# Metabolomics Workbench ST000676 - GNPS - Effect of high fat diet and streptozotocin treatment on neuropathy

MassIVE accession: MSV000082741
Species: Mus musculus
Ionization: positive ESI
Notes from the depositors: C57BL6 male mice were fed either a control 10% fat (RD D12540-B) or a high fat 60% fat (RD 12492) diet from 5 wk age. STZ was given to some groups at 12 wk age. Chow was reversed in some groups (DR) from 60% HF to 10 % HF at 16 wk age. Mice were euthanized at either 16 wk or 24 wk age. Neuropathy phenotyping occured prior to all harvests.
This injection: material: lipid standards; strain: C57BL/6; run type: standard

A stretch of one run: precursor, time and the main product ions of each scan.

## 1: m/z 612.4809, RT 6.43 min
mass/charge: 59.065, 177.099, 183.138, 195.103, 223.094, 251.093, 269.102, 279.149, 279.164, 444.172, 444.195, 465.384, 465.411, 477.405, 493.374, 500.228, 500.251, 500.267, 521.385, 539.393, 549.450, 555.293, 556.306, 567.474, 577.430, 577.455, 595.447, 612.480
Rel. Int.: 3, 2, 9, 7, 4, 12, 14, 1, 1, 1, 2, 5, 4, 4, 2, 4, 2, 2, 6, 22, 40, 2, 3, 2, 6, 4, 6, 100

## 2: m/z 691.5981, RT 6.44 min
mass/charge: 88.113, 301.140, 413.266, 435.270, 523.473, 691.597
Rel. Int.: 5, 33, 100, 2, 2, 46

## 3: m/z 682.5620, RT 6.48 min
mass/charge: 88.114, 102.125, 402.001, 497.266, 608.383, 622.421, 647.272, 665.448, 665.470, 682.556
Rel. Int.: 9, 1, 2, 2, 2, 2, 1, 8, 11, 100

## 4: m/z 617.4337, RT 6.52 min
mass/charge: 561.409, 571.458, 600.372, 615.531, 617.438
Rel. Int.: 5, 3, 5, 5, 100

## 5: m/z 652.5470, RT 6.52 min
mass/charge: 59.061, 301.126, 635.369
Rel. Int.: 8, 9, 100

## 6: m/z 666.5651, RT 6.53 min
mass/charge: 88.113, 648.539, 649.525, 666.558
Rel. Int.: 20, 1, 4, 100

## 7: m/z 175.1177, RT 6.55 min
mass/charge: 60.060, 70.068, 72.084, 114.102, 116.069, 130.094, 132.985, 158.092, 175.118
Rel. Int.: 4, 41, 1, 1, 16, 4, 3, 9, 100

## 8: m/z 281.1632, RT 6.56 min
mass/charge: 122.030, 123.037, 149.024, 150.027, 151.029, 205.082, 206.090, 207.091, 281.167
Rel. Int.: 3, 4, 52, 76, 100, 3, 5, 25, 32

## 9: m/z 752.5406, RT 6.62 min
mass/charge: 579.534, 580.531, 580.556, 671.231, 752.546
Rel. Int.: 100, 14, 8, 3, 70

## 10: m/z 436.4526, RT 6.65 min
mass/charge: 85.100, 88.110, 127.150, 133.083, 149.023, 167.031, 167.045, 217.054, 261.044, 261.156, 275.163, 279.160, 279.170, 354.371, 354.393, 377.131, 391.287, 391.313, 419.311, 419.333, 436.449
Rel. Int.: 1, 2, 1, 1, 9, 1, 2, 2, 1, 3, 2, 1, 3, 21, 3, 7, 10, 6, 7, 1, 100

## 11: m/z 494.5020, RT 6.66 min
mass/charge: 59.063, 88.115, 102.128, 103.089, 103.132, 167.991, 237.148, 277.218, 293.191, 293.203, 295.239, 309.261, 311.206, 325.229, 476.225, 476.258, 494.505
Rel. Int.: 25, 2, 24, 5, 19, 6, 6, 25, 2, 14, 10, 13, 9, 7, 100, 3, 91

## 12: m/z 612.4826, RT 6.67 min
mass/charge: 139.038, 183.135, 195.105, 223.092, 269.100, 279.154, 465.378, 465.407, 500.241, 533.460, 539.388, 549.451, 549.503, 567.442, 567.468, 595.430, 595.480, 612.481
Rel. Int.: 10, 13, 17, 12, 4, 11, 6, 2, 13, 10, 7, 69, 7, 2, 9, 10, 14, 100

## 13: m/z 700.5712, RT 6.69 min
mass/charge: 95.086, 120.963, 185.077, 313.275, 427.304, 427.320, 427.349, 441.326, 469.347, 537.445, 537.486, 551.516, 580.532, 580.553, 602.517, 665.537, 700.570
Rel. Int.: 5, 4, 9, 13, 19, 7, 4, 24, 14, 3, 100, 5, 57, 22, 92, 4, 100

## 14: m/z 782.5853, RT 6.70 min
mass/charge: 504.348, 593.559, 723.503, 744.446, 744.485, 765.331, 765.537, 765.565, 782.584
Rel. Int.: 12, 38, 4, 4, 11, 19, 11, 8, 100

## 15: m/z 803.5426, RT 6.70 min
mass/charge: 301.144, 413.267, 445.210, 533.231, 716.464, 743.458, 803.536
Rel. Int.: 4, 100, 6, 6, 6, 19, 77

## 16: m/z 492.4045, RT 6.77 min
mass/charge: 60.082, 102.128, 149.026, 411.103, 492.408
Rel. Int.: 3, 84, 3, 6, 100

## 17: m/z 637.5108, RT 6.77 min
mass/charge: 59.065
Rel. Int.: 100

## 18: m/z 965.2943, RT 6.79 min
mass/charge: 59.060, 965.291
Rel. Int.: 3, 100

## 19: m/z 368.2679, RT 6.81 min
mass/charge: 88.113, 89.115, 90.116, 199.963, 368.266
Rel. Int.: 100, 36, 23, 6, 69

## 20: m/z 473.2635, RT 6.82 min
mass/charge: 59.061, 88.114, 413.271
Rel. Int.: 42, 12, 100

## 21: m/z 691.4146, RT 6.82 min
mass/charge: 301.142, 413.267, 691.419
Rel. Int.: 31, 100, 44

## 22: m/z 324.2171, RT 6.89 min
mass/charge: 86.096, 149.019, 149.027, 205.083, 279.163, 324.219
Rel. Int.: 9, 13, 5, 18, 35, 100

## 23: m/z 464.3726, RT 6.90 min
mass/charge: 74.098, 102.130, 149.027, 165.089, 171.135, 341.011, 382.396, 382.418, 429.077, 447.107, 464.369
Rel. Int.: 38, 3, 5, 3, 1, 4, 11, 7, 6, 7, 100

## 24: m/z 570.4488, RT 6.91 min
mass/charge: 177.118, 513.371, 514.372, 514.394, 535.427, 553.435, 570.453
Rel. Int.: 2, 16, 19, 31, 1, 5, 100

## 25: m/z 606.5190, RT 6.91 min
mass/charge: 59.063, 571.465, 606.516
Rel. Int.: 9, 2, 100

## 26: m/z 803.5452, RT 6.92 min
mass/charge: 301.145, 413.264, 532.225, 716.451, 743.435, 743.466, 803.549
Rel. Int.: 3, 100, 2, 5, 3, 14, 81

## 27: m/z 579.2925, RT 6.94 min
mass/charge: 301.140, 579.293
Rel. Int.: 100, 28

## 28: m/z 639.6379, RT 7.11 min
mass/charge: 88.113, 264.270, 534.481, 534.524, 552.531, 552.554, 637.616, 639.635
Rel. Int.: 22, 4, 1, 13, 5, 1, 1, 100

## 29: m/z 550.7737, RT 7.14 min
mass/charge: 223.092, 264.264, 282.274, 490.290, 516.515, 534.529
Rel. Int.: 5, 47, 15, 8, 12, 100

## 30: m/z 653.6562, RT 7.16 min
mass/charge: 101.109, 102.128, 264.266, 265.276, 282.282, 334.236, 504.507, 534.521, 535.563, 536.536, 536.552, 552.530, 554.536, 653.653
Rel. Int.: 2, 24, 27, 7, 4, 2, 7, 52, 2, 5, 2, 74, 8, 100
